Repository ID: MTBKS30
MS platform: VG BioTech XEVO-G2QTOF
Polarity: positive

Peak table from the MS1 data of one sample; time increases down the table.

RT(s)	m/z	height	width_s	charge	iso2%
747	245.116	8.8e2	5	-	-
747	254.156	3.6e2	3	-	-
748	351.188	4.0e2	3	-	-
748	236.144	4.8e2	2	-	-
749	559.092	6.7e2	3	1	-
749	537.170	3.9e2	4	-	-
749	236.959	3.8e2	2	-	-
749	536.168	6.2e2	7	-	-
749	558.100	6.2e2	1	-	-
749	335.198	4.5e2	5	-	-
749	236.148	4.0e2	1	-	-
750	153.138	7.6e2	12	-	-
750	349.181	4.0e2	1	1	-
750	335.205	4.0e2	0	-	-
750	335.190	3.4e2	0	-	-
751	245.113	7.3e2	1	-	-
751	153.141	4.7e2	1	-	-
751	365.170	4.0e2	2	-	-
751	289.142	6.9e2	1	-	-
751	240.159	4.2e2	6	-	-
751	340.358	4.1e2	1	-	-
751	236.142	4.2e2	2	-	-
752	207.158	3.4e2	1	-	-
752	335.197	8.6e2	2	-	-
752	367.186	4.8e2	3	-	-
752	558.093	6.4e2	3	-	-
752	236.145	5.1e2	2	-	-
752	349.175	4.1e2	2	-	-
752	234.965	6.3e2	4	-	-
752	245.116	7.0e2	2	-	-
753	536.173	4.3e2	1	-	-
753	235.180	3.7e2	3	-	-
754	234.963	7.6e2	1	-	-
754	130.157	6.0e2	1	-	-
754	240.157	4.9e2	1	-	-
755	349.178	6.0e2	3	-	-
755	254.155	4.8e2	2	-	-
755	557.091	4.3e2	1	-	-
755	351.197	3.9e2	1	-	-
755	234.966	5.7e2	1	-	-
755	289.137	5.1e2	1	-	-
755	130.159	6.8e2	6	-	-
755	557.102	6.2e2	1	-	-
755	240.161	6.4e2	3	-	-
755	236.144	5.2e2	5	1	-
755	289.147	3.9e2	1	-	-
755	367.191	3.5e2	3	-	-
756	335.202	4.6e2	0	-	-
756	245.115	6.7e2	3	1	-
756	171.148	6.4e2	3	1	-
756	289.142	4.5e2	1	-	-
757	234.962	6.2e2	4	-	-
757	202.180	5.8e2	5	-	-
757	236.962	7.0e2	3	-	-
757	254.154	6.0e2	4	-	-
758	349.182	4.5e2	1	-	-
758	289.140	4.8e2	2	-	-
759	245.117	7.8e2	1	-	-
759	335.198	4.2e2	3	-	-
759	231.098	3.7e2	1	-	-
760	245.112	4.3e2	2	-	-
760	351.190	3.6e2	2	-	-
760	234.961	4.0e2	1	-	-
760	171.151	6.0e2	2	-	-
761	240.160	4.2e2	1	-	-
761	367.181	3.5e2	1	-	-
761	349.183	4.1e2	1	-	-
761	367.190	4.0e2	4	-	-
762	171.148	4.7e2	2	-	-
762	128.107	9.8e2	6	-	-
763	349.175	5.1e2	1	-	-
763	289.140	5.4e2	4	-	-
763	236.145	4.2e2	1	-	-
763	245.117	6.5e2	1	-	-
763	224.163	7.7e2	1	-	-
763	351.193	5.3e2	1	-	-
763	236.140	3.8e2	1	-	-
764	234.962	5.9e2	2	-	-
764	335.197	5.6e2	1	-	-
764	254.156	4.3e2	1	-	-
764	289.145	3.7e2	1	-	-
764	365.172	3.5e2	1	-	-
765	146.983	3.9e2	1	-	-
765	234.965	5.8e2	1	-	-
766	335.198	4.1e2	1	-	-
766	236.962	7.1e2	6	-	-
766	245.115	7.3e2	3	-	-
766	171.149	4.7e2	4	-	-
766	391.043	8.6e2	0	-	-
766	455.121	5.1e2	0	-	-
766	158.117	4.3e2	1	-	-
766	341.900	4.1e2	2	-	-
766	392.041	1.0e3	1	-	-
766	441.124	9.2e2	1	-	-
766	411.103	8.3e2	1	-	-
766	249.123	7.8e2	1	-	-
766	382.926	7.6e2	1	1	-
766	190.977	7.5e2	0	-	-
766	438.047	6.1e2	1	-	-
766	226.014	5.8e2	1	-	-
766	132.138	5.1e2	1	-	-
766	121.063	4.6e2	1	-	-
766	543.133	4.1e2	1	-	-
767	144.988	9.9e2	0	-	-
767	425.157	9.4e2	1	-	-
767	114.016	9.0e2	0	-	-
767	182.021	9.0e2	1	-	-
767	383.069	8.8e2	1	-	-
767	99.969	7.8e2	0	-	-
767	132.530	7.2e2	1	-	-
767	99.512	7.0e2	0	-	-
767	268.948	6.9e2	0	-	-
767	393.050	6.0e2	1	-	-
767	92.502	5.9e2	0	-	-
767	434.154	4.9e2	1	-	-
767	73.530	4.8e2	1	-	-
767	221.993	4.6e2	1	-	-
767	441.103	4.5e2	1	-	-
767	118.085	4.3e2	1	-	-
767	314.905	3.9e2	2	-	-
767	321.093	3.5e2	1	-	-
767	335.071	9.2e2	1	-	-
767	137.964	7.4e2	2	-	-
767	353.087	5.3e2	1	-	-
767	91.005	5.1e2	1	-	-
767	351.070	4.7e2	1	-	-
767	337.101	4.6e2	1	-	-
767	204.088	3.8e2	1	-	-
767	183.959	6.6e2	1	-	-
767	393.057	4.6e2	1	-	-
767	224.990	1.0e3	2	-	-
767	85.028	6.2e2	1	-	-
767	200.025	9.0e2	1	-	-
767	648.212	5.8e2	1	-	-
767	491.056	4.0e2	1	-	-
767	160.025	8.8e2	1	-	-
767	203.563	8.5e2	1	2	-
767	343.924	8.3e2	1	-	-
767	399.047	7.3e2	1	-	-
767	447.046	6.6e2	1	-	-
767	145.049	6.2e2	1	-	-
767	183.963	6.2e2	2	-	-
767	278.016	5.3e2	2	-	-
767	218.978	4.4e2	1	-	-
767	309.010	4.2e2	1	-	-
767	355.098	3.8e2	1	-	-
767	279.000	3.3e2	1	-	-
767	127.039	7.7e2	1	-	-
767	158.081	3.9e2	2	-	-
767	176.953	3.6e2	1	-	-
767	236.991	5.3e2	1	-	-
767	282.998	5.1e2	1	-	-
767	331.044	4.2e2	1	-	-
767	136.063	3.5e2	1	-	-
767	153.959	6.1e2	2	-	-
767	94.545	5.7e2	2	-	-
767	257.941	5.5e2	1	-	-
767	89.008	4.7e2	1	-	-
767	183.984	4.5e2	1	-	-
767	259.938	4.1e2	1	-	-
767	399.038	3.4e2	1	-	-
767	147.076	3.3e2	1	-	-
768	132.531	7.0e2	3	-	-
768	138.980	6.0e2	2	-	-
768	201.026	4.5e2	1	-	-
768	176.970	3.9e2	1	-	-
768	109.521	9.4e2	2	-	-
768	99.969	7.6e2	1	-	-
768	110.521	4.6e2	2	-	-
768	73.534	4.0e2	1	-	-
768	99.512	8.2e2	3	-	-
768	95.043	5.3e2	1	-	-
768	113.518	4.2e2	1	-	-
768	154.967	9.4e2	1	-	-
768	91.007	9.1e2	1	-	-
768	158.986	9.1e2	2	-	-
768	289.889	3.7e2	1	-	-
768	147.950	3.7e2	1	-	-
768	304.901	3.6e2	1	-	-
768	89.506	9.6e2	2	-	-
768	154.990	4.9e2	2	-	-
768	125.972	4.4e2	2	-	-
768	143.981	8.4e2	2	-	-
768	256.915	6.6e2	2	-	-
768	92.502	5.2e2	2	-	-
768	98.961	4.1e2	2	-	-
768	330.893	3.6e2	1	-	-
768	201.976	9.0e2	1	-	-
768	117.960	5.8e2	1	-	-
768	186.957	5.1e2	1	-	-
768	92.004	3.9e2	3	-	-
768	176.952	6.6e2	1	-	-
768	203.973	4.7e2	1	-	-
769	180.005	6.6e2	2	-	-
769	113.964	3.4e2	2	-	-
769	174.956	8.6e2	2	-	-
769	125.986	6.4e2	1	-	-
769	289.978	4.0e2	1	-	-
769	102.034	6.4e2	2	-	-
769	160.983	3.5e2	1	-	-
769	176.956	5.7e2	1	-	-
769	449.105	3.4e2	0	-	-
769	183.964	4.6e2	1	-	-
769	100.510	3.8e2	3	-	-
769	108.022	3.4e2	1	-	-
769	256.910	5.1e2	1	-	-
769	153.961	3.6e2	1	-	-
770	284.913	4.1e2	2	-	-
770	256.920	4.6e2	1	-	-
770	160.982	3.4e2	3	-	-
770	153.958	3.9e2	2	-	-
770	188.977	4.2e2	1	-	-
770	148.059	3.9e2	1	-	-
770	169.979	5.2e2	2	-	-
770	284.909	4.1e2	2	-	-
771	313.904	3.7e2	1	-	-
771	186.954	3.5e2	1	-	-
771	176.952	3.8e2	1	-	-
771	256.914	4.0e2	1	-	-
772	163.039	4.3e2	2	-	-
772	108.961	4.0e2	1	-	-
772	125.963	5.5e2	3	-	-
772	167.997	7.9e2	3	-	-
772	149.987	7.6e2	3	-	-
772	140.952	5.4e2	4	-	-
772	165.981	9.0e2	1	-	-
772	158.002	4.1e2	3	-	-
773	154.989	7.5e2	2	-	-
773	178.989	6.5e2	1	-	-
773	224.994	3.5e2	1	-	-
773	113.962	4.8e2	2	-	-
773	176.955	4.8e2	0	-	-
773	154.966	4.2e2	3	-	-
773	224.990	3.5e2	1	-	-
773	178.992	4.7e2	3	-	-
774	176.952	5.1e2	1	-	-
774	178.986	3.8e2	3	-	-
774	256.917	8.3e2	2	-	-
774	141.953	3.6e2	1	-	-
774	184.988	7.2e2	0	-	-
774	258.912	5.0e2	3	-	-
775	160.983	4.7e2	1	-	-
775	354.841	3.9e2	1	-	-
775	283.912	3.7e2	1	-	-
775	243.882	3.7e2	2	-	-
775	249.911	5.0e2	1	-	-
775	254.924	4.2e2	1	-	-
775	284.908	5.8e2	2	-	-
775	354.838	4.5e2	1	1	-
775	249.918	3.9e2	1	-	-
775	258.891	3.4e2	1	-	-
775	258.885	4.5e2	3	-	-
775	165.982	9.1e2	3	-	-
775	341.812	3.9e2	1	-	-
776	90.507	4.2e2	3	-	-
776	186.953	4.8e2	1	-	-
776	111.520	4.7e2	1	-	-
776	168.001	4.1e2	1	-	-
776	284.912	3.8e2	1	-	-
776	156.991	3.7e2	2	-	-
777	90.505	5.5e2	4	-	-
777	182.964	7.3e2	1	-	-
777	213.889	3.4e2	2	-	-
777	242.883	4.4e2	1	-	-
777	109.022	3.6e2	1	-	-
777	274.856	3.4e2	1	-	-
777	195.993	8.0e2	9	-	-
778	186.981	6.1e2	3	-	-
778	144.982	5.0e2	5	-	-
778	165.983	6.1e2	3	-	-
778	183.990	3.5e2	1	-	-
778	159.963	3.5e2	2	-	-
778	137.963	3.3e2	1	-	-
778	242.888	3.9e2	1	-	-
778	158.002	3.6e2	4	-	-
779	111.521	4.4e2	4	-	-
780	98.511	8.3e2	2	-	-
780	109.021	5.1e2	3	-	-
781	258.884	4.2e2	2	-	-
781	182.957	3.7e2	1	-	-
781	169.976	9.9e2	6	-	-
781	183.987	4.6e2	5	-	-
781	143.957	3.8e2	3	-	-
781	156.964	3.4e2	3	-	-
781	223.986	3.9e2	4	-	-
781	159.967	3.6e2	6	-	-
781	186.980	4.3e2	1	-	-
781	169.965	7.6e2	1	-	-
782	110.520	8.2e2	5	-	-
782	156.992	3.5e2	0	-	-
783	202.951	5.7e2	3	-	-
783	223.988	3.5e2	1	-	-
783	169.965	8.1e2	1	1	7
783	140.995	3.5e2	2	-	-
783	199.990	3.6e2	1	-	-
783	142.960	4.5e2	1	-	-
783	143.958	3.9e2	4	-	-
784	139.987	3.5e2	1	-	-
784	159.965	6.1e2	3	-	-
784	202.950	6.1e2	4	-	-
784	186.980	3.9e2	1	-	-
785	169.965	5.5e2	2	-	-
785	139.989	3.4e2	1	-	-
785	111.984	4.6e2	4	-	-
785	97.968	4.2e2	1	-	-
785	186.985	3.6e2	2	-	-
785	143.958	3.4e2	3	-	-
785	199.985	5.0e2	1	-	-
785	183.986	4.0e2	2	-	-
786	126.971	4.7e2	4	-	-
786	142.962	3.7e2	1	-	-
786	241.880	4.8e2	2	-	-
787	156.965	4.6e2	6	-	-
787	182.961	7.0e2	2	-	-
788	154.968	5.2e2	1	-	-
788	139.966	3.7e2	1	-	-
788	202.953	3.9e2	1	-	-
788	139.961	4.0e2	1	-	-
788	172.955	3.3e2	1	-	-
788	159.966	6.4e2	3	-	-
789	199.986	5.7e2	3	-	-
789	182.961	6.2e2	1	-	-
789	182.964	5.3e2	2	-	-
789	186.985	3.7e2	1	-	-
789	139.964	4.6e2	1	-	-
789	159.971	3.4e2	1	-	-
789	154.967	4.6e2	4	-	-
790	183.988	3.9e2	3	-	-
790	142.959	4.9e2	10	-	-
790	143.964	3.4e2	1	-	-
790	169.978	7.3e2	1	-	-
790	159.966	6.7e2	2	-	-
790	258.887	3.9e2	2	-	-
790	199.990	4.2e2	1	-	-
790	128.970	3.4e2	1	-	-
791	169.964	3.9e2	3	-	-
792	199.988	4.8e2	2	-	-
792	202.953	4.4e2	2	-	-
792	169.975	9.8e2	1	-	-
792	159.967	6.3e2	1	-	-
793	114.968	3.6e2	1	-	-
793	159.964	7.0e2	3	-	-
793	183.988	4.0e2	1	-	-
793	199.988	6.0e2	1	-	-
793	96.960	6.7e2	1	-	-
793	143.955	4.1e2	1	-	-
793	112.018	4.3e2	2	-	-
794	169.977	7.6e2	3	-	-
794	202.951	4.7e2	2	-	-
794	159.964	7.2e2	1	-	-
794	258.887	4.2e2	3	-	-
795	169.975	6.9e2	2	-	-
795	154.969	3.4e2	3	-	-
795	169.967	4.7e2	0	-	-
795	139.960	4.1e2	2	-	-
796	182.962	4.6e2	2	-	-
796	143.957	4.2e2	2	-	-
796	184.989	7.0e2	1	-	-
796	97.968	5.9e2	4	-	-
796	145.930	3.5e2	3	-	-
796	156.966	5.2e2	6	-	-
797	142.957	4.6e2	2	-	-
797	154.965	4.7e2	1	-	-
797	169.976	6.9e2	1	-	-
798	182.962	4.8e2	4	-	-
798	169.971	3.7e2	1	-	-
798	142.961	6.1e2	1	-	-
799	154.968	3.8e2	1	-	-
799	258.885	3.6e2	2	-	-
800	169.977	5.7e2	2	-	-
800	154.967	4.0e2	1	-	-
800	128.954	6.5e2	1	-	-
800	171.990	7.6e2	1	1	-
801	199.987	3.5e2	1	-	-
801	143.958	6.4e2	6	-	-
801	89.507	4.2e2	2	-	-
801	143.961	4.5e2	1	-	-
802	171.993	7.4e2	2	-	-
802	169.978	4.3e2	3	-	-
802	258.888	3.8e2	1	-	-
802	118.943	4.7e2	2	-	-
802	117.934	4.2e2	2	-	-
803	111.020	4.1e2	1	-	-
804	184.986	7.1e2	1	-	-
804	154.990	5.2e2	1	-	-
804	145.928	3.9e2	2	-	-
804	118.941	5.8e2	1	1	-
805	171.990	4.1e2	1	-	-
806	184.982	4.5e2	1	-	-
806	171.992	4.9e2	1	-	-
807	111.019	3.4e2	3	-	-
807	142.959	5.7e2	8	-	-
807	154.965	3.4e2	2	-	-
807	182.961	4.2e2	5	-	-
808	184.983	4.4e2	1	-	-
808	107.949	4.1e2	1	-	-
809	143.959	7.3e2	2	-	-
809	241.883	3.5e2	1	-	-
809	143.956	4.1e2	1	-	-
809	97.969	5.4e2	6	-	-
